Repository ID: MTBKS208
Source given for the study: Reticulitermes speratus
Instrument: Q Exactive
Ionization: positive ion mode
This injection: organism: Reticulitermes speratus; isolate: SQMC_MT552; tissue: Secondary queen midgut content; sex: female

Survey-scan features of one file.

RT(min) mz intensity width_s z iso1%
2.72 474.8050 2.2e4 13 - -
2.76 334.9595 4.6e4 213 - -
2.76 817.4003 3.3e4 47 - -
2.76 241.2037 2.1e4 15 - -
2.79 308.0128 4.7e4 87 - -
2.79 251.2005 4.4e4 72 - -
2.79 304.1996 4.0e4 19 - -
2.79 449.1486 4.0e4 8 - -
2.79 354.9319 3.8e4 40 - -
2.79 304.2922 3.4e4 28 - -
2.79 414.2695 3.1e4 21 - -
2.79 476.3067 2.5e4 139 - -
2.83 612.1826 1.1e5 151 1 52
2.83 224.1857 6.6e4 104 - -
2.83 533.3412 5.6e4 54 2 85
2.83 239.1277 3.7e4 16 - -
2.83 303.2173 3.2e4 44 - -
2.83 346.9384 3.1e4 15 - -
2.83 653.4153 3.0e4 18 - -
2.83 247.0864 2.7e4 133 - -
2.83 227.2006 2.6e4 32 - -
2.83 483.7922 2.5e4 18 - -
2.86 477.2235 3.0e4 24 - -
2.86 433.8418 2.4e4 90 - -
2.88 222.1700 5.2e4 44 - -
2.88 373.9629 3.6e4 27 - -
2.88 279.9818 3.1e4 40 - -
2.88 249.1848 2.7e4 44 - -
2.88 287.2371 2.5e4 19 - -
2.92 304.9275 2.8e4 95 - -
2.95 341.9241 2.8e4 40 - -
2.99 304.1773 2.1e4 32 - -
3.03 331.0019 9.1e4 14 - -
3.03 304.1860 3.9e4 32 - -
3.03 316.9408 3.6e4 35 - -
3.03 328.0112 3.1e4 42 - -
3.03 474.8046 2.6e4 23 - -
3.03 251.0006 2.2e4 16 - -
3.06 293.9613 4.6e4 197 - -
3.06 381.3111 2.6e4 9 - -
3.06 313.1434 2.1e4 62 - -
3.10 401.2618 6.0e4 22 - -
3.10 423.7766 4.3e4 50 - -
3.12 284.9356 2.5e4 62 - -
3.14 653.4152 2.1e4 17 - -
3.17 588.0615 3.0e4 11 - -
3.17 240.9302 2.2e4 26 - -
3.20 687.2021 2.8e4 57 - -
3.24 254.2115 1.1e5 11 1 17
3.24 272.2219 8.8e4 12 - -
3.24 420.8608 2.4e4 20 - -
3.24 353.8344 2.3e4 61 - -
3.24 374.8288 2.2e4 12 - -
3.28 379.2489 5.1e4 54 - -
3.28 304.3076 4.6e4 24 - -
3.28 249.2061 4.1e4 11 - -
3.31 243.0837 2.9e4 20 - -
3.35 304.1966 2.7e4 19 - -
3.35 447.2306 2.3e4 118 - -
3.40 315.0847 4.4e4 7 - -
3.40 381.3111 3.7e4 7 - -
3.40 304.2245 3.4e4 24 - -
3.40 304.2766 2.3e4 34 - -
3.40 544.7630 2.3e4 32 - -
3.40 294.2639 2.2e4 15 - -
3.42 307.9767 5.2e4 362 - -
3.42 304.1906 3.5e4 54 - -
3.42 916.5694 3.5e4 129 - -
3.42 279.2319 2.5e4 24 - -
3.42 301.8913 2.5e4 72 - -
3.46 271.1690 2.4e4 7 - -
3.49 335.2221 2.5e4 53 - -
3.56 362.8783 3.5e4 151 - -
3.56 224.0117 2.7e4 67 - -
3.56 474.8052 2.6e4 43 - -
3.56 318.3002 2.4e4 12 - -
3.56 417.8467 2.2e4 24 - -
3.60 274.2739 1.0e5 12 - -
3.63 275.9381 7.1e4 409 - -
3.63 314.8498 2.5e4 68 - -
3.63 416.8892 2.3e4 98 - -
3.63 432.2803 2.1e4 31 - -
3.67 280.1365 7.7e4 8 - -
3.70 279.0995 3.4e4 8 - -
3.70 246.9462 3.2e4 85 - -
3.76 304.3036 3.2e4 67 - -
3.76 322.0289 2.2e4 95 - -
3.83 246.2427 2.8e4 10 - -
3.92 256.2271 9.6e4 25 1 14
3.96 230.2478 2.4e4 17 - -
3.98 346.9384 3.0e4 38 - -
3.98 545.8691 2.2e4 24 - -
4.09 352.2512 3.0e4 11 - -
4.09 391.9072 2.3e4 44 - -
4.12 261.9588 6.3e4 199 - -
4.12 380.2431 4.7e4 33 - -
4.12 329.9182 4.0e4 83 - -
4.12 228.0555 2.6e4 108 - -
4.12 794.3241 2.3e4 33 - -
4.12 327.9534 2.2e4 47 - -
